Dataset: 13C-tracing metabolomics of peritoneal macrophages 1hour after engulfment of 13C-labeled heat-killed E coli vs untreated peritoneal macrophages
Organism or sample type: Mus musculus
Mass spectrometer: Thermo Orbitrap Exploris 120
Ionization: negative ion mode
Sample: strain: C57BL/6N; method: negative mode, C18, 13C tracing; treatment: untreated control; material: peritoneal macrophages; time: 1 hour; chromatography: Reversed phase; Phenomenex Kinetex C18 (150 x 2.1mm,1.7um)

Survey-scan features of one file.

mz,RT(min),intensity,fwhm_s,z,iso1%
303.181,1.89,4.3e5,7,-,-
515.250,1.89,2.1e5,13,-,-
117.056,1.89,1.5e5,10,-,-
386.190,1.89,1.5e5,10,-,-
492.245,1.89,1.3e5,2,-,-
444.232,1.89,1.2e5,4,-,-
359.207,1.89,5.6e5,6,1,27
585.290,1.89,4.7e5,1,1,40
263.129,1.89,3.2e5,2,-,-
321.220,1.89,2.6e5,1,-,-
350.125,1.89,2.0e5,1,-,-
209.082,1.89,1.7e5,10,-,-
363.239,1.89,1.4e5,2,-,-
365.073,1.90,9.5e5,1,-,-
595.313,1.90,9.4e5,1,-,-
229.108,1.90,8.0e5,2,-,-
216.854,1.90,6.5e5,4,-,-
563.308,1.90,5.5e5,1,-,-
269.103,1.90,5.0e5,9,-,-
74.289,1.90,3.7e5,2,-,-
347.151,1.90,2.9e5,2,-,-
382.131,1.90,2.6e5,2,-,-
361.223,1.90,2.5e5,7,-,-
66.287,1.90,2.2e5,1,-,-
402.222,1.90,1.8e5,5,-,-
259.192,1.90,1.3e5,2,-,-
429.213,1.90,8.1e5,9,1,21
222.121,1.90,7.5e5,8,-,-
403.197,1.90,7.3e5,15,-,-
385.187,1.90,7.2e5,9,-,-
365.140,1.90,6.0e5,2,-,-
587.307,1.90,5.9e5,2,-,-
211.098,1.90,5.0e5,8,-,-
266.148,1.90,5.0e5,1,-,-
459.224,1.90,4.9e5,12,-,-
413.182,1.90,4.5e5,9,-,-
443.229,1.90,4.3e5,13,-,-
617.295,1.90,4.1e5,1,-,-
281.103,1.90,3.3e5,6,-,-
501.234,1.90,3.2e5,6,-,-
333.135,1.90,2.6e5,1,-,-
270.208,1.90,2.6e5,2,-,-
337.166,1.90,2.1e5,9,-,-
295.086,1.90,2.1e5,9,-,-
673.420,1.90,1.9e5,1,-,-
443.265,1.90,1.9e5,3,-,-
513.234,1.90,1.6e5,6,-,-
483.223,1.90,1.6e5,2,-,-
681.334,1.90,1.6e5,1,-,-
217.854,1.90,1.4e5,2,-,-
185.155,1.90,1.3e5,2,-,-
476.258,1.90,1.2e5,1,-,-
357.192,1.91,9.0e5,9,-,-
239.129,1.91,5.4e5,5,-,-
373.223,1.91,3.4e5,17,-,-
321.174,1.91,2.9e5,2,-,-
323.150,1.91,2.4e5,8,-,-
295.155,1.91,2.1e5,4,-,-
239.067,1.91,1.8e5,1,-,-
485.203,1.91,1.6e5,7,-,-
163.076,1.91,1.5e5,2,-,-
149.061,1.91,1.4e5,2,-,-
113.024,1.91,1.4e5,10,-,-
200.137,1.91,1.2e5,2,-,-
609.329,1.91,5.8e5,1,-,-
457.208,1.91,3.6e5,12,-,-
427.197,1.91,3.6e5,10,-,-
399.166,1.91,3.5e5,9,-,-
397.187,1.91,3.3e5,8,-,-
209.155,1.91,3.2e5,2,-,-
471.224,1.91,3.0e5,11,-,-
485.239,1.91,2.6e5,11,-,-
545.297,1.91,2.2e5,8,-,-
474.243,1.91,2.2e5,7,-,-
529.266,1.91,2.1e5,14,-,-
499.219,1.91,1.8e5,2,-,-
400.206,1.91,1.8e5,2,-,-
599.307,1.91,1.5e5,1,-,-
301.202,1.92,4.4e5,3,-,-
417.249,1.92,2.9e5,10,-,-
469.208,1.92,2.0e5,5,-,-
87.045,1.92,2.0e5,24,-,-
312.823,1.92,1.9e5,2,-,-
531.245,1.92,1.4e5,8,-,-
379.156,1.92,8.3e5,3,1,26
283.155,1.92,7.0e5,6,-,-
405.213,1.92,6.2e5,2,1,35
287.223,1.92,4.0e5,4,-,-
211.134,1.92,4.0e5,8,-,-
517.266,1.92,2.2e5,13,-,-
287.186,1.92,7.8e5,3,1,17
135.895,1.92,6.2e5,5,-,-
413.218,1.92,5.9e5,10,-,-
695.351,1.92,5.2e5,2,1,49
719.441,1.92,5.1e5,2,1,71
409.099,1.92,4.4e5,1,-,-
138.020,1.92,3.5e5,4,-,-
281.139,1.92,3.3e5,10,-,-
249.113,1.92,3.1e5,2,-,-
77.792,1.92,2.9e5,2,-,-
234.820,1.92,2.6e5,3,-,-
358.195,1.92,2.3e5,8,-,-
183.009,1.92,2.2e5,3,-,-
396.146,1.92,1.7e5,2,-,-
78.043,1.92,1.7e5,1,-,-
367.176,1.92,1.6e5,10,-,-
79.957,1.92,1.6e5,2,-,-
71.014,1.92,1.2e5,3,-,-
473.239,1.93,6.0e5,7,-,-
279.124,1.93,4.4e5,2,-,-
161.914,1.93,4.2e5,8,-,-
369.192,1.93,3.8e5,9,-,-
473.276,1.93,2.9e5,5,-,-
150.002,1.93,2.9e5,2,-,-
545.261,1.93,2.2e5,7,-,-
132.900,1.93,2.1e5,5,-,-
790.539,1.93,1.6e5,2,-,-
312.156,1.93,1.6e5,1,-,-
305.216,1.93,8.3e5,2,-,-
461.239,1.93,3.2e5,16,-,-
344.180,1.93,1.9e5,13,-,-
554.346,1.94,7.8e5,3,1,52
332.174,1.94,4.1e5,2,-,-
659.343,1.94,3.6e5,1,-,-
383.208,1.94,3.0e5,10,-,-
81.296,1.94,2.9e5,1,-,-
559.313,1.94,1.8e5,2,-,-
337.184,1.94,8.2e5,2,1,20
197.118,1.94,6.6e5,2,-,-
355.176,1.94,6.2e5,7,1,22
427.234,1.94,2.6e5,14,-,-
519.281,1.94,1.3e5,3,-,-
457.281,1.94,1.3e5,2,-,-
255.160,1.95,1.0e6,3,-,-
421.227,1.95,1.0e6,1,-,-
169.087,1.95,8.2e5,7,-,-
211.036,1.95,4.1e5,2,-,-
709.366,1.95,4.0e5,2,1,46
329.233,1.95,4.0e5,3,-,-
366.218,1.95,2.6e5,3,-,-
359.244,1.95,2.3e5,10,-,-
179.108,1.95,2.3e5,3,-,-
98.025,1.95,1.7e5,18,-,-
323.190,1.95,8.1e5,2,-,-
81.296,1.95,6.9e5,1,-,-
673.358,1.95,6.6e5,1,1,26
733.457,1.95,6.5e5,2,1,39
177.092,1.95,3.9e5,2,-,-
509.288,1.95,3.3e5,1,-,-
416.201,1.95,2.4e5,10,-,-
439.198,1.95,1.9e5,5,-,-
200.137,1.95,1.7e5,3,-,-
160.038,1.95,1.4e5,4,-,-
460.227,1.95,1.2e5,1,-,-
441.253,1.96,9.4e5,2,-,-
277.145,1.96,8.8e5,2,-,-
152.035,1.96,2.2e5,3,-,-
295.153,1.96,2.0e5,1,-,-
469.244,1.96,1.9e5,15,-,-
416.237,1.96,1.8e5,7,-,-
665.392,1.96,5.8e5,1,-,-
485.279,1.96,5.8e5,2,-,-
375.257,1.96,4.1e5,3,-,-
519.354,1.96,3.2e5,3,-,-
529.304,1.96,2.7e5,4,-,-
461.276,1.96,2.3e5,13,-,-
409.236,1.96,1.5e5,1,-,-
273.207,1.96,1.5e5,4,-,-
134.047,1.96,1.2e5,2,-,-
543.445,1.96,7.5e5,2,1,31
345.228,1.96,4.9e5,3,-,-
459.260,1.96,4.1e5,8,-,-
489.271,1.96,3.1e5,11,-,-
531.281,1.96,2.1e5,18,-,-
543.281,1.96,2.0e5,11,-,-
777.548,1.96,1.8e5,12,-,-
171.066,1.96,1.4e5,6,-,-
399.202,1.97,6.3e5,9,-,-
599.320,1.97,5.0e5,2,1,45
352.206,1.97,4.7e5,3,-,-
573.329,1.97,3.6e5,2,-,-
193.062,1.97,3.1e5,1,-,-
455.229,1.97,2.9e5,8,-,-
275.186,1.97,2.8e5,2,-,-
723.382,1.97,2.7e5,1,-,-
331.213,1.97,2.2e5,9,-,-
281.249,1.97,1.6e5,2,-,-
868.606,1.97,1.4e5,3,-,-
852.613,1.97,1.4e5,2,-,-
877.371,1.97,7.8e5,2,1,43
439.125,1.97,7.6e5,2,-,-
679.407,1.97,5.7e5,1,-,-
421.202,1.97,5.4e5,1,-,-
763.590,1.97,3.9e5,10,-,-
367.231,1.97,3.8e5,2,-,-
84.800,1.97,3.1e5,1,-,-
441.213,1.97,2.9e5,10,-,-
527.251,1.97,1.7e5,6,-,-
266.151,1.97,1.6e5,2,-,-
415.234,1.98,6.7e5,8,-,-
